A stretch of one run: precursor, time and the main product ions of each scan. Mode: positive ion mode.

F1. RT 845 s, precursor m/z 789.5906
"ProductMz","RelativeIntensity"
"116.0531","19"
"146.9843","18"
"150.1298","28"
"151.1392","32"
"184.0717","55"
"216.1385","15"
"217.0963","17"
"243.9395","17"
"299.1897","19"
"311.1592","17"
"394.1355","15"
"511.4143","18"
"541.4849","15"
"723.5540","28"
"749.5636","22"
"786.4916","19"
"786.5684","20"
"787.5038","16"
"787.6474","16"
"787.6686","20"
"788.0065","27"
"789.5855","100"

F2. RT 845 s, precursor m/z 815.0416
"ProductMz","RelativeIntensity"
"136.1112","9"
"146.9771","12"
"150.1286","100"
"151.1294","28"
"173.0751","10"
"184.0719","17"
"195.1156","9"
"217.1081","9"
"226.9457","10"
"240.1944","10"
"466.2976","12"
"492.5467","14"
"546.4561","10"
"554.4730","10"
"630.5601","10"
"674.6274","9"
"676.6347","16"
"758.4617","10"
"775.5550","25"
"811.4944","13"
"813.5001","15"
"815.0402","35"

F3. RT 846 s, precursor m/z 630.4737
"ProductMz","RelativeIntensity"
"109.1003","10"
"122.1051","10"
"124.1189","10"
"135.0012","15"
"150.1267","57"
"151.1314","13"
"174.0898","10"
"226.9676","9"
"261.1530","9"
"278.7621","10"
"311.2959","12"
"323.2559","11"
"380.2146","9"
"400.7611","8"
"410.2670","9"
"462.9941","8"
"466.3532","8"
"627.4388","17"
"627.5455","16"
"628.4494","13"
"628.5809","29"
"630.4697","100"

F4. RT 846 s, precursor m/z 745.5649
"ProductMz","RelativeIntensity"
"125.0408","8"
"150.1262","77"
"202.9968","9"
"226.9538","14"
"282.2753","16"
"345.1034","8"
"415.2929","8"
"508.4211","8"
"557.4056","8"
"619.5228","11"
"674.6100","30"
"675.5988","18"
"676.5901","12"
"709.3759","100"
"742.6309","9"
"742.6913","8"
"742.7228","9"
"743.5303","10"
"743.5932","17"
"743.6204","11"
"743.7072","12"
"745.5604","95"

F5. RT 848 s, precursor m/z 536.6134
"ProductMz","RelativeIntensity"
"98.0969","15"
"109.1025","13"
"125.1343","19"
"129.9870","28"
"150.1290","21"
"173.0751","13"
"268.2633","14"
"270.3306","13"
"271.9757","14"
"282.2826","17"
"284.3318","13"
"469.3293","21"
"494.4284","13"
"497.3773","18"
"498.2633","18"
"514.9353","13"
"520.5671","17"
"533.3734","14"
"533.5790","13"
"534.5027","32"
"534.5927","17"
"536.6113","100"

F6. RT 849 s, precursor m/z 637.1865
"ProductMz","RelativeIntensity"
"130.1589","13"
"150.1264","44"
"151.1293","12"
"153.0611","13"
"173.0799","18"
"211.1730","13"
"226.9529","24"
"310.3083","19"
"417.2534","34"
"593.4579","19"
"593.5713","12"
"594.5901","12"
"597.4633","18"
"599.3552","12"
"599.4760","18"
"600.4874","17"
"634.6221","12"
"635.4025","15"
"635.4519","33"
"635.5196","100"
"635.6247","14"
"637.1792","39"

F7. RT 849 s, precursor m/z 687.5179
"ProductMz","RelativeIntensity"
"117.0587","18"
"123.0880","15"
"150.1289","85"
"151.1309","16"
"172.1137","16"
"196.1401","17"
"324.2266","15"
"342.9149","17"
"447.8963","17"
"542.5601","17"
"617.5180","18"
"617.5613","19"
"619.5244","100"
"620.5270","53"
"641.5183","20"
"646.5269","17"
"649.5344","16"
"681.4136","16"
"684.6362","23"
"685.3694","19"
"685.4293","31"
"685.5333","24"

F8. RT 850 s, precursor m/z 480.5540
"ProductMz","RelativeIntensity"
"165.0847","7"
"198.9541","7"
"240.2316","11"
"241.2414","8"
"286.3058","9"
"310.3070","36"
"313.1144","7"
"323.2707","7"
"355.0345","6"
"363.2981","7"
"367.2157","7"
"384.3320","9"
"411.3770","8"
"435.3667","7"
"440.1218","8"
"440.3724","10"
"441.2981","10"
"459.3451","7"
"467.3559","8"
"478.2521","7"
"478.4120","23"
"480.5504","100"

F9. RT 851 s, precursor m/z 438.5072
"ProductMz","RelativeIntensity"
"129.9894","7"
"135.0061","8"
"169.9970","9"
"207.0950","8"
"214.2528","8"
"228.2591","5"
"230.1120","8"
"231.1759","6"
"270.9825","6"
"271.3200","7"
"296.3362","7"
"301.2176","7"
"350.2434","6"
"394.3296","6"
"397.8943","7"
"398.3152","7"
"417.2751","6"
"436.1976","8"
"436.3182","5"
"436.3847","7"
"436.4365","6"
"438.5044","100"

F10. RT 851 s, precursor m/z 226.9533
"ProductMz","RelativeIntensity"
"97.1022","73"
"98.9603","71"
"99.1088","71"
"100.0840","100"
"111.0801","51"
"116.9727","77"
"125.1368","65"
"128.9636","47"
"158.9631","56"
"167.0647","83"
"167.1651","75"
"169.0875","64"
"180.1393","66"
"184.2052","94"
"185.2040","60"
"197.1114","81"

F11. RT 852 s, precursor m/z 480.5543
"ProductMz","RelativeIntensity"
"136.1137","17"
"142.0562","11"
"230.2408","18"
"240.2350","29"
"242.2551","22"
"260.9444","15"
"271.3103","14"
"310.3161","12"
"311.3071","14"
"389.3502","14"
"391.3083","13"
"412.9893","13"
"423.3751","12"
"435.2922","12"
"439.4042","13"
"441.3122","19"
"455.3361","15"
"462.4172","15"
"463.3549","12"
"478.3500","17"
"478.4340","26"
"480.5491","100"

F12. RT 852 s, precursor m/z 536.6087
"ProductMz","RelativeIntensity"
"116.0532","12"
"129.9880","17"
"136.1137","16"
"150.1283","12"
"205.0866","11"
"226.9498","14"
"231.0943","11"
"239.1165","12"
"264.1821","11"
"265.9675","16"
"268.9422","11"
"282.2802","11"
"350.2808","12"
"417.1249","11"
"494.5267","14"
"495.3836","22"
"497.2077","11"
"499.3712","11"
"507.4533","18"
"520.5922","11"
"534.4976","43"
"536.6151","100"

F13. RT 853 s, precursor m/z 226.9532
"ProductMz","RelativeIntensity"
"111.1154","71"
"118.0663","67"
"128.1421","62"
"143.9575","65"
"154.0622","68"
"156.1392","56"
"158.9695","100"
"167.1802","43"
"169.0743","55"
"183.0888","69"
"184.0977","62"
"185.1062","65"
"185.1252","48"
"186.2181","45"
"212.1255","54"
"225.0350","27"

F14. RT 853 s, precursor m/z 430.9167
"ProductMz","RelativeIntensity"
"135.0175","11"
"158.9642","17"
"167.9935","38"
"172.0894","9"
"172.1156","18"
"206.1279","10"
"215.1478","13"
"226.9515","68"
"265.9735","13"
"294.9317","20"
"346.3469","10"
"388.3567","9"
"390.3694","100"
"391.3774","23"
"392.3635","10"
"392.3922","11"
"416.3239","15"
"428.2820","10"
"428.3171","19"
"428.3850","10"
"428.4138","11"
"429.3203","15"

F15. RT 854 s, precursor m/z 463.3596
"ProductMz","RelativeIntensity"
"109.1045","8"
"135.0039","8"
"150.1328","8"
"151.0511","10"
"158.9720","8"
"167.9942","100"
"169.0049","10"
"183.9492","12"
"214.2583","9"
"226.9535","9"
"242.2809","12"
"251.1236","9"
"258.2825","10"
"260.9601","7"
"324.2551","7"
"324.2873","8"
"362.3462","9"
"397.2153","9"
"443.3211","7"
"460.3474","10"
"461.3378","14"
"463.3562","16"

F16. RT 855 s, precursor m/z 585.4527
"ProductMz","RelativeIntensity"
"134.0986","8"
"135.0007","10"
"136.1064","7"
"140.1410","6"
"150.1279","37"
"151.1292","7"
"226.9496","7"
"302.7075","7"
"310.3154","12"
"313.1948","7"
"333.3413","7"
"379.9196","7"
"522.5544","7"
"529.3674","7"
"544.2247","6"
"547.4004","7"
"582.4687","15"
"582.6047","12"
"583.4294","14"
"583.4932","10"
"583.6238","8"
"585.4495","100"

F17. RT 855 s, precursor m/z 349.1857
"ProductMz","RelativeIntensity"
"135.0081","7"
"135.0821","7"
"156.0695","4"
"164.1473","7"
"226.9586","5"
"234.1107","4"
"240.9721","6"
"305.1570","4"
"306.1138","5"
"307.2569","6"
"333.1524","6"
"346.2503","5"
"347.1396","11"
"347.1693","5"
"347.2101","4"
"347.2546","3"
"347.3342","7"
"349.1820","100"

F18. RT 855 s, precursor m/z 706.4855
"ProductMz","RelativeIntensity"
"136.1070","12"
"150.1270","72"
"156.1341","13"
"173.0773","21"
"189.1434","12"
"217.1049","13"
"258.2247","12"
"265.0231","12"
"535.4697","12"
"569.4636","25"
"581.4963","15"
"663.5640","13"
"702.5623","13"
"703.4215","18"
"703.5404","20"
"703.6074","16"
"703.7010","19"
"704.5613","27"
"704.6086","19"
"704.6996","16"
"704.8033","20"
"706.4803","100"

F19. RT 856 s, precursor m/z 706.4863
"ProductMz","RelativeIntensity"
"136.1116","19"
"150.1304","52"
"172.1161","22"
"180.1337","21"
"184.0762","34"
"185.0739","19"
"189.1354","32"
"217.1012","31"
"335.2177","24"
"396.1810","21"
"540.8875","19"
"643.5124","19"
"662.5341","19"
"665.5635","21"
"666.5778","20"
"690.7654","22"
"703.2145","19"
"703.5162","24"
"703.5591","25"
"704.5282","29"
"704.5997","49"
"706.4835","100"

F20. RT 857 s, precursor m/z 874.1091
"ProductMz","RelativeIntensity"
"136.1125","16"
"150.1283","36"
"151.1279","12"
"173.0744","14"
"174.1348","13"
"241.1797","13"
"280.1934","13"
"319.2224","13"
"394.4048","12"
"457.1300","14"
"511.3725","15"
"580.3801","12"
"591.4501","14"
"764.8561","13"
"808.5762","12"
"843.5764","13"
"844.0316","14"
"869.6495","18"
"869.7220","17"
"870.7047","15"
"871.7054","40"
"874.1009","100"

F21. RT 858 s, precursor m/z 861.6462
"ProductMz","RelativeIntensity"
"150.1272","56"
"151.1311","13"
"158.9750","12"
"186.1233","14"
"226.9022","18"
"283.1761","14"
"284.9908","13"
"302.2029","15"
"368.2081","12"
"542.4958","13"
"679.4488","20"
"722.5812","14"
"774.5627","13"
"841.5422","15"
"842.2531","13"
"842.5752","15"
"857.7142","14"
"858.6582","19"
"858.6959","19"
"859.6835","30"
"859.7763","14"
"861.6439","100"

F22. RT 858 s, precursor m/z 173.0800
"ProductMz","RelativeIntensity"
"131.0877","7"
"144.0891","8"
"145.0750","7"
"146.1028","5"
"152.0485","7"
"158.0877","6"
"160.0946","9"
"173.0787","100"

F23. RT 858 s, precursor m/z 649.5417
"ProductMz","RelativeIntensity"
"101.0440","8"
"116.0554","8"
"119.9968","8"
"135.1058","7"
"136.1118","8"
"150.1269","75"
"151.1339","22"
"168.9944","7"
"173.0791","8"
"209.0185","8"
"217.0996","7"
"226.9475","18"
"265.2506","8"
"325.0840","8"
"611.4454","11"
"646.4682","12"
"646.5312","21"
"646.6354","23"
"647.4624","24"
"647.5233","18"
"647.6229","10"
"649.5381","100"

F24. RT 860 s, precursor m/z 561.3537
"ProductMz","RelativeIntensity"
"107.9664","9"
"150.1278","27"
"159.1228","10"
"163.1480","12"
"174.0612","9"
"179.9896","9"
"216.1343","11"
"232.0906","10"
"310.3100","53"
"311.3111","26"
"328.2167","13"
"354.8948","13"
"372.2354","32"
"373.2338","11"
"374.2185","10"
"375.2453","25"
"558.5078","12"
"558.5574","21"
"559.3862","28"
"559.5030","21"
"559.5573","24"
"561.3475","100"

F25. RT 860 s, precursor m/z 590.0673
"ProductMz","RelativeIntensity"
"133.1028","18"
"136.1101","23"
"150.1273","53"
"163.1471","17"
"173.0727","15"
"202.9903","15"
"226.9539","17"
"263.2609","15"
"409.3773","13"
"419.1921","14"
"447.2987","14"
"547.5179","16"
"549.3961","20"
"550.4113","14"
"575.5618","15"
"586.4578","18"
"586.4943","19"
"587.5322","40"
"588.2598","21"
"588.4180","16"
"588.4760","20"
"588.5351","100"

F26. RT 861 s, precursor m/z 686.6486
"ProductMz","RelativeIntensity"
"136.1116","23"
"150.1274","100"
"151.1333","21"
"172.1150","12"
"186.1205","13"
"188.1351","11"
"272.1107","11"
"293.9805","11"
"381.3220","10"
"494.5681","10"
"500.2609","11"
"619.5268","87"
"620.5325","17"
"627.4291","12"
"628.5363","12"
"644.4775","14"
"668.6221","12"
"683.7313","13"
"683.9568","10"
"684.4968","11"
"684.6445","27"
"686.6385","43"

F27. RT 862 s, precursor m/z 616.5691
"ProductMz","RelativeIntensity"
"106.0232","8"
"121.0937","10"
"135.0964","9"
"136.1111","36"
"150.1292","100"
"151.1262","14"
"152.1344","8"
"204.0818","10"
"226.9562","9"
"312.3239","17"
"313.1710","10"
"379.3235","8"
"480.9634","9"
"569.5526","8"
"577.4785","8"
"597.4351","10"
"613.4584","16"
"613.5422","15"
"614.4591","16"
"614.5605","24"
"614.6184","9"
"616.5663","89"

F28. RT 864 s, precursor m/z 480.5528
"ProductMz","RelativeIntensity"
"107.9664","5"
"135.0014","5"
"158.9596","5"
"184.8980","4"
"199.1832","6"
"203.0822","5"
"206.1881","5"
"207.0864","5"
"217.1904","6"
"226.9479","5"
"227.1839","5"
"240.2687","6"
"256.2974","7"
"276.8751","7"
"284.3326","6"
"438.4117","5"
"439.3164","5"
"477.4086","6"
"477.4821","5"
"478.4372","9"
"478.4901","6"
"480.5503","100"

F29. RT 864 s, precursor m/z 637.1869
"ProductMz","RelativeIntensity"
"150.1287","100"
"158.9616","19"
"226.9508","40"
"254.0589","18"
"336.9269","17"
"362.9237","25"
"398.2496","58"
"399.2506","34"
"400.2477","26"
"401.2435","16"
"430.9091","19"
"596.4758","19"
"597.4595","18"
"598.4571","24"
"599.4798","24"
"633.3953","14"
"633.5547","20"
"634.4918","15"
"634.5522","16"
"635.3211","20"
"635.5178","21"
"637.1838","41"

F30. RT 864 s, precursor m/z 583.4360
"ProductMz","RelativeIntensity"
"150.1285","44"
"150.1556","7"
"151.1328","14"
"158.9736","9"
"175.9541","8"
"246.0720","8"
"282.2737","17"
"283.2788","7"
"300.9966","7"
"362.9211","10"
"416.1904","8"
"451.2851","9"
"483.3534","10"
"513.4151","7"
"544.4644","9"
"580.4241","12"
"580.5724","14"
"581.3488","9"
"581.4352","28"
"581.4793","26"
"581.5794","14"
"583.4318","100"

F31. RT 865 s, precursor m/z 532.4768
"ProductMz","RelativeIntensity"
"135.0037","14"
"150.1232","15"
"150.1476","14"
"167.9894","15"
"173.1172","16"
"247.1627","14"
"254.2463","19"
"263.1898","20"
"270.9743","15"
"273.2510","15"
"381.3142","14"
"401.2081","15"
"409.1679","14"
"463.4018","16"
"489.4132","27"
"490.3930","15"
"491.4064","25"
"493.3420","20"
"495.4030","19"
"530.4655","100"
"530.5317","33"
"532.4718","85"

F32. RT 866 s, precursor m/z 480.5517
"ProductMz","RelativeIntensity"
"131.0830","3"
"136.0045","5"
"137.1231","3"
"145.1012","4"
"165.0871","3"
"167.9918","3"
"216.9273","3"
"226.9618","3"
"228.2674","4"
"242.2808","7"
"270.3111","4"
"294.9296","5"
"344.8671","3"
"371.0965","4"
"414.2637","3"
"435.3603","4"
"441.0280","4"
"441.2913","3"
"477.4120","4"
"478.4040","3"
"478.4417","5"
"480.5497","100"

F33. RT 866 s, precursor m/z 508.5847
"ProductMz","RelativeIntensity"
"135.0004","4"
"172.1104","4"
"212.1072","7"
"235.0925","4"
"252.2698","4"
"254.2418","6"
"256.2938","6"
"270.3159","4"
"283.2446","5"
"284.2939","5"
"285.2946","4"
"309.9773","4"
"312.3223","4"
"370.2459","5"
"439.3870","4"
"468.3843","5"
"471.3417","4"
"478.4214","4"
"505.4283","5"
"506.3350","6"
"506.4695","14"
"508.5814","100"

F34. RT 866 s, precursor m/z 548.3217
"ProductMz","RelativeIntensity"
"134.0964","10"
"150.1284","40"
"156.1299","9"
"216.9175","9"
"264.2707","9"
"298.3419","9"
"299.1760","10"
"301.1781","33"
"302.1866","12"
"302.3547","10"
"327.1775","12"
"359.1987","100"
"360.2049","25"
"361.1991","34"
"362.2014","25"
"506.3320","15"
"545.3917","10"
"545.4893","17"
"546.0794","11"
"546.4989","11"
"546.5532","14"
"548.3167","28"

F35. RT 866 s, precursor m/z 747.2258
"ProductMz","RelativeIntensity"
"116.0552","17"
"135.0823","15"
"136.1106","39"
"137.1418","15"
"150.1267","100"
"151.1321","21"
"172.1120","37"
"200.9525","17"
"217.1020","23"
"220.0811","15"
"235.1048","17"
"268.9321","15"
"375.1571","16"
"472.9100","16"
"474.9282","19"
"743.5775","19"
"744.4731","21"
"744.6671","17"
"745.3455","15"
"745.5606","37"
"745.6540","30"
"747.2297","55"

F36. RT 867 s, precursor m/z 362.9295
"ProductMz","RelativeIntensity"
"150.1206","12"
"158.9630","100"
"158.9896","9"
"159.1628","11"
"226.9513","73"
"229.7345","7"
"230.0574","8"
"232.0600","11"
"233.0464","5"
"240.0587","15"
"344.1429","8"
"360.3222","7"

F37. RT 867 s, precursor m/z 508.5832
"ProductMz","RelativeIntensity"
"212.1023","4"
"242.2886","4"
"256.3084","5"
"270.3208","5"
"272.2843","6"
"282.2743","6"
"283.2694","5"
"300.2834","5"
"300.8995","4"
"310.3137","4"
"381.3293","4"
"464.5128","4"
"469.3603","6"
"471.3646","4"
"479.4709","4"
"485.3281","5"
"488.5955","4"
"505.4463","6"
"506.3754","5"
"506.4701","10"
"506.5627","4"
"508.5768","100"

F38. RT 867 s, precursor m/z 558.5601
"ProductMz","RelativeIntensity"
"109.0962","10"
"149.1420","11"
"150.1290","25"
"160.1132","9"
"174.1371","11"
"216.9263","14"
"260.2436","10"
"282.2768","11"
"315.0080","10"
"427.3887","12"
"493.5482","9"
"515.3165","9"
"515.4232","11"
"516.5098","10"
"517.4298","9"
"555.4019","13"
"555.4465","13"
"555.4904","15"
"556.4484","21"
"556.4918","23"
"556.6010","14"
"558.5584","100"

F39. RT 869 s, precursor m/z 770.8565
"ProductMz","RelativeIntensity"
"150.1290","100"
"151.1294","18"
"158.9633","10"
"226.9504","28"
"264.8679","7"
"265.9670","11"
"344.2169","7"
"362.9236","8"
"430.9107","11"
"439.1241","8"
"459.9889","8"
"484.9600","7"
"555.8096","7"
"566.8870","8"
"577.5062","7"
"605.5365","8"
"634.8888","11"
"703.8455","8"
"767.5706","14"
"767.5851","10"
"768.5433","15"
"768.5844","13"

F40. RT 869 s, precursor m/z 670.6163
"ProductMz","RelativeIntensity"
"135.0041","10"
"136.1104","21"
"150.1277","100"
"151.1311","25"
"164.1386","11"
"210.1245","12"
"226.2158","13"
"257.2313","15"
"260.9569","12"
"302.1713","12"
"311.2916","11"
"362.3311","15"
"469.4660","12"
"501.2847","12"
"515.8752","11"
"533.4687","13"
"633.4247","11"
"637.1768","14"
"667.5515","19"
"668.5674","25"
"668.6054","16"
"670.6128","44"

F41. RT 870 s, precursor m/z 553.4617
"ProductMz","RelativeIntensity"
"139.1347","11"
"150.1286","29"
"161.1374","11"
"175.1103","12"
"226.9596","24"
"228.2680","12"
"254.2462","15"
"255.3008","12"
"264.2676","25"
"282.2790","12"
"352.9001","19"
"516.7844","12"
"534.5232","26"
"535.5338","16"
"550.5365","14"
"550.6283","100"
"551.3007","10"
"551.4402","15"
"551.5258","14"
"551.5790","16"
"551.6342","84"
"553.4606","100"

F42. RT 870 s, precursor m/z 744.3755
"ProductMz","RelativeIntensity"
"132.9879","11"
"135.1216","11"
"150.1278","100"
"151.1311","19"
"156.1418","21"
"172.1162","13"
"217.9447","11"
"264.2737","12"
"270.9808","17"
"277.1797","14"
"311.3011","16"
"352.1766","19"
"384.1449","16"
"385.1486","15"
"480.8373","11"
"535.2974","13"
"540.8884","13"
"542.9681","11"
"740.4907","16"
"741.6086","18"
"742.4979","12"
"744.3746","32"

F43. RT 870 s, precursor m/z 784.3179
"ProductMz","RelativeIntensity"
"146.9830","23"
"149.1324","20"
"150.1270","100"
"151.1295","61"
"172.1183","23"
"184.0719","76"
"226.9489","25"
"270.9725","20"
"315.0082","20"
"425.1702","18"
"426.1885","18"
"430.9276","19"
"487.3122","17"
"518.3101","18"
"561.4968","18"
"564.2117","18"
"580.3124","17"
"645.5402","24"
"646.5475","19"
"723.4803","24"
"781.5698","18"
"782.5655","43"

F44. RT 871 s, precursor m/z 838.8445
"ProductMz","RelativeIntensity"
"136.1066","15"
"146.9786","19"
"150.1266","100"
"167.0954","15"
"184.0733","54"
"226.9503","71"
"351.7341","15"
"362.9237","18"
"430.9103","15"
"438.7991","15"
"554.8718","15"
"566.8819","40"
"583.9088","19"
"612.4211","16"
"634.8570","22"
"652.6066","22"
"654.6088","36"
"702.8803","24"
"766.5668","16"
"767.5755","20"
"835.6624","26"
"836.6677","20"

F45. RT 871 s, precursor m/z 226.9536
"ProductMz","RelativeIntensity"
"107.0838","55"
"111.1206","67"
"126.9742","33"
"128.1070","55"
"128.1431","100"
"130.0674","55"
"142.1591","56"
"144.9681","58"
"150.9031","48"
"158.9646","68"
"170.0993","45"
"170.1435","53"
"184.2071","45"
"184.9859","47"
"210.1145","32"
"210.1347","42"
"214.1115","48"
"223.2193","68"
"225.1383","36"

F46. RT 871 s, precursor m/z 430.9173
"ProductMz","RelativeIntensity"
"133.0899","9"
"136.1076","8"
"148.1114","9"
"150.1282","9"
"151.1281","8"
"158.9639","38"
"159.9630","11"
"226.9534","100"
"227.2664","6"
"227.9494","9"
"228.9557","7"
"294.9386","10"
"325.2044","6"
"362.9326","18"
"394.2689","8"
"398.2027","11"
"410.1374","11"
"416.1809","8"
"428.4089","8"
"429.2579","6"
"429.3042","9"
"429.3376","10"

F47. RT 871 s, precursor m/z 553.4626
"ProductMz","RelativeIntensity"
"105.0710","7"
"150.1312","12"
"174.1122","8"
"216.9298","20"
"226.9545","12"
"243.0702","8"
"254.2525","8"
"296.3358","8"
"298.3114","8"
"362.9301","8"
"506.4392","8"
"511.4543","9"
"515.4226","13"
"534.5342","8"
"550.4429","10"
"550.5550","11"
"550.6327","41"
"550.7415","8"
"551.3530","12"
"551.5374","9"
"551.6356","68"
"553.4623","100"

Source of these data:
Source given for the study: mixed oral bacterial isolates
MS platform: maXis
Material: biofilm extract
Title: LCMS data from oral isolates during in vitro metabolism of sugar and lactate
